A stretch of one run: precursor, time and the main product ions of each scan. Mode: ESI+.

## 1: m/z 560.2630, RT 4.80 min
M/Z	norm. int.
115.0420	74
129.1013	80
133.0658	75
189.1575	57
199.1503	71
200.1446	67
201.0005	67
213.1797	68
239.1443	62
248.0952	57
293.2260	59
293.2872	102
300.9831	59
301.0349	66
319.2437	57
337.2534	72
338.2578	68
441.0721	119
453.3044	65
462.2688	159
468.2041	75
470.1934	71
486.2772	65
490.7939	71
502.2482	58
515.9999	66
521.2194	61
524.2434	70
535.0151	89
538.8981	76
540.2280	85
542.2513	72
554.2416	154
555.2415	125
558.2353	140
560.2627	1000

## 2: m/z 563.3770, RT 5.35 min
M/Z	norm. int.
151.0099	91
159.1134	58
171.1090	72
183.0802	70
186.1104	81
203.0317	84
247.1285	84
273.2234	58
288.9085	58
301.2415	66
315.0556	54
357.8628	61
367.2076	60
370.8544	64
372.0459	66
382.1866	63
397.2313	40
401.0956	79
402.1318	49
405.2106	52
410.9489	64
430.1768	72
434.9769	75
435.9143	78
443.7393	61
458.1417	103
465.2435	61
466.2615	54
477.6665	61
482.9947	48
519.0202	48
519.1516	91
529.3009	49
558.0353	96
558.9279	46
563.3731	1000

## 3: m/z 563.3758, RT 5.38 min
M/Z	norm. int.
86.0925	91
99.9900	115
123.1146	75
132.0999	89
174.0416	115
188.9142	59
198.0325	72
212.9852	65
224.9740	74
226.0995	94
230.9918	63
237.0125	60
248.9067	66
259.0340	84
269.1088	65
296.0442	58
313.0512	66
338.9233	65
339.0404	65
359.2443	74
362.8969	58
406.4040	86
411.2110	72
413.0188	63
424.9609	68
431.2744	62
433.2747	75
456.0424	63
470.2578	75
471.1591	74
483.1740	60
495.6011	71
499.1477	62
553.8312	90
560.2729	86
563.3723	1000

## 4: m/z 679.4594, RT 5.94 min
M/Z	norm. int.
118.0960	114
130.9987	79
136.9739	116
149.0159	87
158.1071	75
162.1342	112
192.1492	116
208.9603	140
273.1414	120
337.0157	81
349.1510	136
373.2087	122
373.9541	126
399.0838	142
417.0362	75
426.8193	103
434.9937	122
445.6552	138
474.8990	105
475.1719	132
478.1709	112
480.1289	105
481.1749	114
488.7349	103
522.7725	79
528.0168	79
555.0249	114
563.0006	93
569.7751	103
589.1302	105
605.0132	97
646.3522	89
652.0553	75
667.3826	101
673.1929	79
679.4626	1000

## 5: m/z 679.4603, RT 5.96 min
M/Z	norm. int.
136.9157	104
136.9669	89
143.0776	78
164.9277	122
169.1204	106
184.0821	78
196.9597	99
212.9358	66
253.0730	81
256.9426	91
287.0901	70
290.9291	78
312.9174	75
314.1458	84
350.8020	73
362.7983	68
370.1388	91
409.0208	70
416.1028	114
420.1227	76
437.9337	93
440.2079	96
444.0785	66
479.0055	75
483.1082	98
504.7902	68
522.0406	73
527.2083	70
538.8884	70
543.7492	79
555.0058	96
564.4965	89
579.0794	70
580.2520	66
642.3705	79
679.4617	1000

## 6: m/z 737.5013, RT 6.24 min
M/Z	norm. int.
91.0004	108
109.0976	96
141.1015	93
180.9001	98
279.9144	105
292.9808	91
300.8795	74
324.2748	94
337.8410	76
341.1704	64
344.8040	64
392.9996	66
415.2843	64
425.0020	66
437.1913	101
447.0369	98
460.9715	76
462.8727	108
469.1550	66
471.1894	94
529.0176	88
551.0234	64
560.1365	64
588.9854	79
596.6519	71
601.1323	101
613.9644	96
640.9912	94
644.2667	64
681.0761	64
683.3242	66
691.9512	79
694.9664	96
699.2806	71
701.1216	67
737.4994	1000

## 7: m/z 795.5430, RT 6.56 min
M/Z	norm. int.
121.0828	81
184.0719	215
185.0787	78
186.0742	113
223.0698	111
229.1074	105
233.1691	102
270.1390	84
363.2870	119
364.2197	83
370.2116	68
375.2390	83
379.2466	71
387.2788	90
394.9921	69
437.1853	80
497.1962	75
498.1932	71
503.1923	93
504.1832	89
508.7686	93
520.3394	108
521.1939	98
523.3497	74
524.2718	71
526.2911	86
527.2906	68
527.3363	83
540.0752	71
548.2410	69
548.2829	83
549.2701	69
553.1343	78
565.2336	90
793.2549	78
795.5433	1000

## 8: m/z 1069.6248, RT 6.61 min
M/Z	norm. int.
104.1053	175
184.0697	95
248.8032	83
361.2647	73
435.7775	117
450.0090	86
464.3107	88
497.1999	77
508.2174	74
520.3406	140
521.3545	129
525.5530	70
526.3376	71
528.3046	74
529.5527	76
542.3189	385
543.3375	238
544.3373	1000
545.3444	388
548.3425	79
549.2795	132
552.1718	80
566.3206	147
567.3242	76
567.3719	83
567.7887	77
568.3386	658
569.3400	183
569.3990	85
590.3157	117
591.3196	82
591.3758	117
941.1279	71
982.3860	76
1064.6580	83
1064.8119	73

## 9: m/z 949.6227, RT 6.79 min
M/Z	norm. int.
181.1971	55
184.0710	103
378.1949	51
496.3398	1000
497.3440	384
498.3414	63
518.3210	132
519.3231	44

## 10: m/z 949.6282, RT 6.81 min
M/Z	norm. int.
104.1055	169
105.1130	101
184.0730	164
276.1957	68
281.0134	83
383.3307	88
405.8478	99
407.2667	71
419.1300	63
423.3445	68
459.2623	240
469.0351	60
494.2221	64
494.2708	79
495.9958	61
496.1508	73
496.2570	91
496.3432	1000
497.3405	164
498.3611	79
500.9354	106
504.3224	78
512.1874	102
518.3247	488
519.3308	124
531.1466	76
534.2969	86
547.3626	74
568.3629	63
569.2399	66
573.5402	73
782.4709	60
800.3376	61
911.0291	66
913.3165	102
935.4058	78

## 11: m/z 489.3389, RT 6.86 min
M/Z	norm. int.
135.0751	69
140.0668	78
154.9436	54
180.0961	81
181.0257	76
202.8392	80
209.0838	116
211.0603	93
230.8438	145
240.1042	81
287.1475	90
303.1180	48
324.9982	43
349.1844	74
365.1447	104
371.1589	81
373.1664	111
375.0773	88
401.1655	69
406.1635	54
416.9630	86
419.1648	119
419.2251	67
422.1748	54
437.1827	78
445.3194	59
467.1548	97
489.3382	1000

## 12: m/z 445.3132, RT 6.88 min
M/Z	norm. int.
118.0763	117
147.0396	73
155.0844	110
165.0851	94
173.0435	100
208.0499	71
210.9646	121
215.9395	113
255.0116	135
313.8389	85
315.8812	115
339.1532	104
340.3330	77
357.2307	90
364.1886	96
365.1566	56
368.7780	81
385.2777	54
401.1755	81
419.1768	48
420.1954	94
437.1928	87
439.1818	54
440.1530	63
445.3108	1000

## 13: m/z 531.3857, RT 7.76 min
M/Z	norm. int.
115.9606	117
127.0137	93
143.0159	111
144.0710	89
171.0961	115
172.9629	130
177.0150	124
215.0266	132
228.8939	104
234.8783	91
237.1228	95
241.1003	126
246.2045	69
271.2294	80
303.1908	147
326.8645	82
340.7850	108
345.2434	108
371.4137	113
375.1930	50
385.2084	91
387.2086	85
388.6650	108
414.2197	78
428.0688	65
439.3703	121
471.2801	76
494.1021	80
500.8057	117
531.3825	1000

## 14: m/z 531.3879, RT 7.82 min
M/Z	norm. int.
91.0516	121
114.9398	107
126.0947	165
175.0976	158
188.0792	138
197.9460	87
225.9054	105
244.8746	132
252.1350	121
260.8411	105
289.0271	94
305.1636	69
312.1763	125
329.0029	121
341.3102	112
351.2568	51
359.2446	109
364.0417	118
365.7809	51
371.1649	69
375.8326	71
380.7661	136
395.3521	74
426.9716	65
431.2995	71
432.7581	109
452.4290	89
456.2338	74
475.0249	94
485.2784	58
505.3315	62
523.0956	56
531.3869	1000

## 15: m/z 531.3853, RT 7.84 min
M/Z	norm. int.
132.9397	68
157.0865	93
164.9304	89
209.7743	75
240.9182	77
244.0943	70
291.2176	93
293.1067	58
300.9485	128
303.1215	112
304.7642	44
305.8931	63
317.2117	75
338.3235	70
340.9098	89
341.1888	84
341.2989	63
344.2358	58
355.0519	59
361.0061	42
414.2439	42
425.0184	72
449.1619	100
450.2706	40
459.0146	54
463.2363	58
464.4436	52
491.2342	82
527.4689	45
531.3842	1000

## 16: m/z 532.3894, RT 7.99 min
M/Z	norm. int.
135.0038	598
138.9143	552
152.8060	724
157.9774	552
162.0560	368
211.8903	770
214.9511	391
216.0016	425
223.1326	437
250.9498	598
285.2412	276
315.0209	460
320.2038	506
344.2252	403
359.1658	403
367.1968	529
381.3173	345
385.2011	644
387.1621	276
398.0962	333
414.9893	448
415.1107	517
466.3955	437
485.1255	264
493.2460	403
529.4620	356
530.3177	598
532.3873	1000

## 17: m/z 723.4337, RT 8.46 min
M/Z	norm. int.
90.9756	146
140.0690	126
163.1099	102
177.9761	102
184.0710	307
185.0770	167
200.9889	124
203.1307	120
203.1732	107
212.1705	137
227.0118	96
228.7432	115
327.2235	87
337.1029	109
362.2758	85
363.2223	94
369.2251	102
370.2227	107
371.2638	141
373.2089	1000
373.2812	107
374.2089	209
376.2135	222
381.1999	91
391.2396	96
393.2514	104
396.2134	107
399.2541	135
435.0760	94
464.8029	113
542.4793	109
543.5125	117
557.3729	91
647.3525	98
664.4629	146
666.4885	100

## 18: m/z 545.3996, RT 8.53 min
M/Z	norm. int.
80.9482	156
165.1042	95
184.8815	65
186.0239	128
193.7896	119
242.0613	123
242.2840	87
243.2814	101
248.2519	89
269.1319	67
279.1867	113
283.2737	83
291.2279	103
328.9164	89
339.3042	136
343.1856	128
349.2064	75
350.2181	73
373.2243	75
376.0022	134
387.4787	144
394.3250	73
405.3351	77
431.2995	115
454.2785	79
459.1597	95
475.2805	105
487.3036	53
487.3782	83
500.2767	57
525.3210	93
527.3505	111
533.1317	77
543.0455	83
543.2725	75
545.4005	1000

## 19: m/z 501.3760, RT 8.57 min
M/Z	norm. int.
97.0972	60
140.0692	101
142.9351	65
184.0721	96
198.0689	70
199.0577	41
224.2739	65
225.0993	58
227.1499	99
231.0070	37
237.8948	47
252.9530	68
279.2198	44
297.9833	68
305.2502	73
324.8550	60
352.9986	76
367.4440	75
370.3954	65
380.2966	58
383.3302	54
399.3619	49
418.2061	76
431.3240	37
440.2499	75
443.2162	63
456.4883	41
457.2744	42
478.1274	68
491.3223	39
494.2701	39
494.8669	47
494.8978	49
498.1801	50
499.3448	125
501.3733	1000

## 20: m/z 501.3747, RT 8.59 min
M/Z	norm. int.
64.0621	66
157.0964	55
185.0084	44
199.0031	91
202.9921	70
235.1067	44
237.1105	65
260.9636	66
268.9523	62
281.1696	67
325.7369	41
381.2468	45
385.7000	67
442.2458	44
453.2195	36
467.6792	32
470.2793	47
496.6859	43
498.2865	41
499.3520	65
501.3740	1000

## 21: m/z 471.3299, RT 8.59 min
M/Z	norm. int.
114.0888	113
124.1224	125
203.8824	109
211.9884	107
223.0401	135
225.0545	96
233.8009	131
241.1589	100
251.0533	61
280.2604	70
304.9932	70
325.2205	170
333.2783	121
338.0894	82
343.1964	102
387.2789	96
415.2032	117
434.4009	90
439.3660	96
469.3242	240
471.3266	1000

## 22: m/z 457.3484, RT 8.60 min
M/Z	norm. int.
56.0349	99
105.0700	121
156.0765	105
172.1194	125
192.0418	103
196.0263	129
243.0456	79
298.9929	101
303.1353	151
309.2852	85
315.8394	85
326.8320	107
347.3148	63
371.1608	133
399.1870	105
433.3161	48
443.0027	83
455.3040	65
455.3355	137
457.3485	1000

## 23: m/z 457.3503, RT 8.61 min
M/Z	norm. int.
87.0414	134
121.0632	130
123.0397	112
137.1302	101
142.9519	128
165.1042	60
179.1852	98
185.0086	107
191.1093	94
234.9333	123
242.2779	74
244.9617	69
246.9507	85
267.1236	119
271.1347	87
288.9832	81
301.1419	72
306.1507	74
312.9953	123
321.1932	74
325.1599	123
338.2141	74
341.3984	63
353.2454	58
375.7248	116
379.8745	74
381.7481	112
392.3185	96
411.2759	58
417.2923	128
441.3145	103
442.3549	63
455.0374	87
455.3184	134
457.3512	1000

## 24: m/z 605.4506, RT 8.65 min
M/Z	norm. int.
99.0778	152
117.0916	137
176.0591	118
184.0753	144
211.0289	129
224.1254	107
239.1384	85
243.0769	107
258.0659	107
262.9136	113
283.0263	100
309.0794	161
321.2758	107
325.2119	1000
326.2151	299
327.2154	91
328.2427	94
331.2496	115
337.1512	122
366.2336	129
370.1548	94
405.2953	113
417.3330	124
420.3109	87
432.1093	126
438.0800	85
474.3322	102
475.2938	96
477.9889	109
480.2689	91
557.4119	98
589.8983	129
603.3264	115
603.4041	377
603.4442	192
603.4996	87

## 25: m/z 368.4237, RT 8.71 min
M/Z	norm. int.
109.1015	101
123.0394	90
132.0745	105
143.1417	74
184.1790	78
226.0393	119
234.1472	99
240.8746	123
249.2514	68
277.2497	86
311.1368	115
324.3258	366
325.3276	287
327.3708	45
327.9393	47
328.9300	68
337.9829	86
349.3213	94
368.4233	1000

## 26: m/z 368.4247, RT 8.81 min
M/Z	norm. int.
134.0189	78
136.1421	85
136.8737	160
175.0472	89
268.1929	47
268.2645	118
270.8395	113
271.1668	61
279.9572	91
293.2458	99
301.6796	84
301.7037	52
307.1525	57
307.9961	87
309.3302	66
310.3169	80
324.1060	71
324.3248	422
325.3263	134
333.3105	108
366.3924	61
368.4245	1000

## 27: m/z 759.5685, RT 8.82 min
M/Z	norm. int.
86.0960	124
135.1142	100
145.1057	93
148.9478	105
164.0033	102
184.0307	67
184.0739	1000
185.0816	381
186.0885	89
211.0254	83
254.2945	67
263.2449	110
313.2849	104
321.1034	104
325.2128	65
368.9958	67
375.2270	107
386.2697	67
423.1142	75
427.2870	70
459.7168	96
469.0337	99
487.1833	77
496.3397	209
520.4245	72
620.6260	67
621.4731	128
622.5092	78
623.1938	62
623.5039	201
703.3909	62
704.4018	72
719.4719	80
747.9545	65
755.5685	67
757.5259	91

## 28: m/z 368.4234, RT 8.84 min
M/Z	norm. int.
86.0979	138
109.0642	96
127.1524	53
149.0788	103
166.1604	105
183.1852	107
184.1655	68
191.1747	96
192.0002	81
194.9448	112
195.0281	140
227.0566	105
244.0100	167
265.2257	105
267.2594	88
324.3232	562
324.3924	213
324.7218	61
325.3248	118
329.2401	149
349.3176	94
350.3326	86
368.4235	1000

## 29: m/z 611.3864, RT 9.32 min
M/Z	norm. int.
87.0440	101
133.0910	96
184.0957	112
186.1187	109
197.9263	80
200.1205	187
203.1253	80
226.2670	110
231.0614	68
233.1753	68
258.1614	115
261.1707	71
264.2623	75
282.0737	71
283.1531	63
291.2136	80
319.2081	83
325.1201	73
327.2132	71
361.1647	68
370.8507	96
371.2260	78
388.1675	60
423.2417	68
501.2863	86
523.2680	89
557.3549	54
565.5505	73
573.4728	50
607.2889	62
608.3965	67
609.4315	52
611.3859	1000

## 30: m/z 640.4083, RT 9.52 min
M/Z	norm. int.
59.9075	107
87.0443	138
115.0719	148
133.0819	186
155.0676	143
175.1292	119
200.1306	148
203.1263	277
204.1309	160
229.1398	334
229.2611	119
242.8444	124
256.1533	110
261.1694	253
279.1834	189
310.2371	122
312.1377	110
319.2154	157
340.1910	117
343.0089	124
387.3261	153
399.2430	141
453.2708	134
460.0078	112
475.2546	110
475.2979	117
520.0222	110
533.9950	115
538.4001	107
540.8198	117
545.3596	124
547.2878	126
575.5696	119
583.0142	160
637.5238	112
640.4069	1000

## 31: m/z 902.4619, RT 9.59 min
M/Z	norm. int.
87.0451	142
146.9775	128
184.0785	144
241.9130	109
242.2834	358
242.9220	130
245.1080	188
257.9509	137
261.1759	116
279.9680	140
299.0137	170
304.9946	112
305.9794	1000
306.9803	214
307.1115	121
308.0109	130
324.9986	174
349.0066	116
350.1699	107
509.1595	105
523.1776	121
534.2938	142
538.7693	128
586.2731	112
601.2937	158
602.2515	170
603.2646	151
649.3786	121
719.4525	133
756.6583	119
778.5333	158
788.4707	151
813.5053	121
886.4589	116
900.4613	116
902.4599	807

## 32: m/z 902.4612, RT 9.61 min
M/Z	norm. int.
184.0716	292
230.9132	107
237.1624	129
242.2807	150
257.9633	129
264.9283	103
269.1544	124
274.7468	156
295.9791	107
305.9801	1000
306.9803	203
307.9818	115
363.1430	119
464.3705	138
478.3271	112
562.2460	194
602.2673	164
603.2572	154
607.4013	115
609.3036	105
631.1946	138
641.4591	150
660.1764	126
733.5427	105
736.3215	140
741.4512	105
743.4675	150
765.4037	110
778.5253	220
803.5401	180
805.5633	105
825.5683	145
896.9344	126
900.4498	117
900.5279	112
902.4602	813

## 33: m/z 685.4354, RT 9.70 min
M/Z	norm. int.
117.0871	5
129.0514	5
171.1037	5
184.0731	7
232.0472	7
253.1488	5
311.2914	5
353.1887	5
399.2423	5
496.2655	7
497.2676	10
528.5098	5
552.3193	6
553.3476	19
553.4286	6
554.3303	5
588.9897	6
608.3909	6
610.4187	5
626.3892	5
661.5763	5
663.0138	5
663.7444	6
664.4495	8
672.6349	5
675.5113	8
683.4316	13
683.5494	7
685.4356	1000

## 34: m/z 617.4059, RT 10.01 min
M/Z	norm. int.
99.0758	113
145.0869	232
157.1214	104
203.1339	123
215.1634	91
256.3187	141
261.1661	132
281.2465	128
373.2435	74
384.7795	100
395.1425	82
415.9532	113
429.2872	69
469.3145	87
472.6795	113
479.7982	82
487.3299	143
500.3301	147
516.4471	78
561.2289	76
567.3538	115
594.9200	82
602.3907	93
615.0933	82
615.3447	82
615.4376	78
615.4778	104
615.5754	1000
617.4084	671

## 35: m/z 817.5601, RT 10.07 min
M/Z	norm. int.
71.0379	71
98.9868	82
156.1338	61
184.0727	881
235.1649	103
273.1811	97
437.2441	71
481.3062	60
599.5061	61
625.5101	64
646.4976	122
647.4955	110
651.2795	67
743.4536	67
745.4727	89
746.4816	72
757.5578	101
769.4771	144
770.4758	97
796.4336	72
798.5331	69
802.5157	67
802.6558	59
804.5533	225
805.5520	277
806.3798	64
806.5681	1000
807.4952	68
807.5722	361
808.5939	75
808.7554	80
812.5271	72
813.7151	59
814.5491	73
815.0359	71

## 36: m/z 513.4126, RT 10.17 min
M/Z	norm. int.
89.0558	72
124.1114	71
163.1079	62
172.8636	80
182.0838	95
256.2579	64
280.2638	44
287.2117	48
309.8275	45
311.3163	53
318.7999	45
319.7980	81
336.8063	61
337.1801	54
379.8084	82
381.3401	43
381.8022	57
427.7851	45
445.2484	82
451.9807	38
469.3143	64
470.3140	85
479.3802	43
509.1053	37
513.4124	1000

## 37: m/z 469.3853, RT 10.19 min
M/Z	norm. int.
132.1022	94
139.1110	115
217.0808	121
231.0675	107
270.2777	89
336.8480	57
347.3002	82
382.1364	59
422.2568	91
425.2768	71
431.2375	110
466.0688	48
466.5195	64
467.3667	124
467.5377	73
469.3855	1000

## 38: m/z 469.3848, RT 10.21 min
M/Z	norm. int.
115.0738	83
147.1121	89
161.1307	67
172.1818	48
203.2355	78
228.9297	76
243.1104	73
254.2379	79
270.2413	86
279.2792	73
283.2598	59
306.3831	52
355.2501	86
386.9304	72
393.2435	60
423.8670	127
435.3415	45
447.9993	43
467.3607	45
467.5455	83
469.3880	1000

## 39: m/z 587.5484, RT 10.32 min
M/Z	norm. int.
111.0453	132
166.0989	117
179.1449	124
233.0748	119
291.1053	129
293.0655	159
299.3192	90
403.3717	77
404.3664	77
459.2440	95
476.2422	70
506.9673	77
535.9572	67
557.2979	132
577.2341	95
582.2357	60
583.3778	134
584.4538	95
584.5547	80
585.3817	127
585.4346	72
587.5468	1000

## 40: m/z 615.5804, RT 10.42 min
M/Z	norm. int.
107.9693	175
113.1314	118
140.9722	151
179.1164	96
183.0567	151
190.1052	101
211.1159	148
251.1896	140
277.2875	88
281.2473	121
283.2644	159
300.1534	93
318.2545	175
402.7708	134
417.2243	90
429.3048	121
435.4098	175
446.2990	137
458.8670	112
462.3996	107
501.0253	153
510.3051	121
516.6970	131
531.2255	96
534.3547	129
554.3900	129
565.1270	99
573.3494	140
579.5792	175
584.0816	99
594.9071	167
611.1523	82
612.3962	129
612.5192	101
613.5578	115
615.5837	1000

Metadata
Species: Mus musculus
Acquired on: maXis
Method: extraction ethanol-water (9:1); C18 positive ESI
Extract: ethanol-water (9:1)
Health: healthy
Sex: female
Genotype: germ free
Data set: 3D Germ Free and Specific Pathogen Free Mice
